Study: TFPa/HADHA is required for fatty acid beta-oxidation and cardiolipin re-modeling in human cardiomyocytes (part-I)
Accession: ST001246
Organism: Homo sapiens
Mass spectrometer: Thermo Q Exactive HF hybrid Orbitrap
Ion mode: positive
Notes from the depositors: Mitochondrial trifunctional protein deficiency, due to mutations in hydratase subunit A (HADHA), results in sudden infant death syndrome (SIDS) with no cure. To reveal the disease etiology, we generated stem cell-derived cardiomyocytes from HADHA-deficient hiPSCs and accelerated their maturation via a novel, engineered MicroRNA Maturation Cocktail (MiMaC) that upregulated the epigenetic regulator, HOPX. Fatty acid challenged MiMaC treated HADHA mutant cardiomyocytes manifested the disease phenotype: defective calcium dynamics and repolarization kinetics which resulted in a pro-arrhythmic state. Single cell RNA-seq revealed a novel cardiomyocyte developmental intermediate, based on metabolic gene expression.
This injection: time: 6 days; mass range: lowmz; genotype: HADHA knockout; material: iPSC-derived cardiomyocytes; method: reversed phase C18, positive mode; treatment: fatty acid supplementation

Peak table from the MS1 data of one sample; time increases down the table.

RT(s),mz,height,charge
293,763.529,1.7e6,-
293,863.564,1.6e6,1
293,700.573,1.5e6,1
293,202.393,1.2e6,-
293,809.499,7.4e5,-
294,202.148,1.7e6,-
294,202.399,7.2e5,-
294,790.575,6.0e5,-
295,790.538,2.5e6,1
295,125.000,1.1e6,-
295,734.628,5.7e5,-
295,190.140,2.2e6,-
295,190.146,1.4e6,-
295,758.192,1.2e6,1
296,770.060,1.5e6,-
296,765.371,1.0e6,-
296,758.949,8.7e5,-
296,304.209,1.4e6,-
297,769.561,1.2e6,-
298,749.617,5.6e5,-
298,783.070,7.0e5,-
298,215.088,5.2e5,-
298,536.166,4.6e5,-
299,690.543,2.1e6,1
299,762.599,1.8e6,1
299,770.567,1.5e6,1
299,816.590,4.6e5,-
299,784.986,4.5e5,-
299,627.534,4.5e5,-
299,735.562,4.2e5,-
299,185.132,2.1e5,-
299,196.399,2.3e6,-
299,758.403,5.8e5,-
299,124.087,5.0e5,-
300,785.698,1.0e6,-
300,795.575,1.0e6,2
300,842.630,6.6e5,1
300,807.069,5.9e5,-
300,774.543,4.9e5,-
300,185.128,3.2e5,-
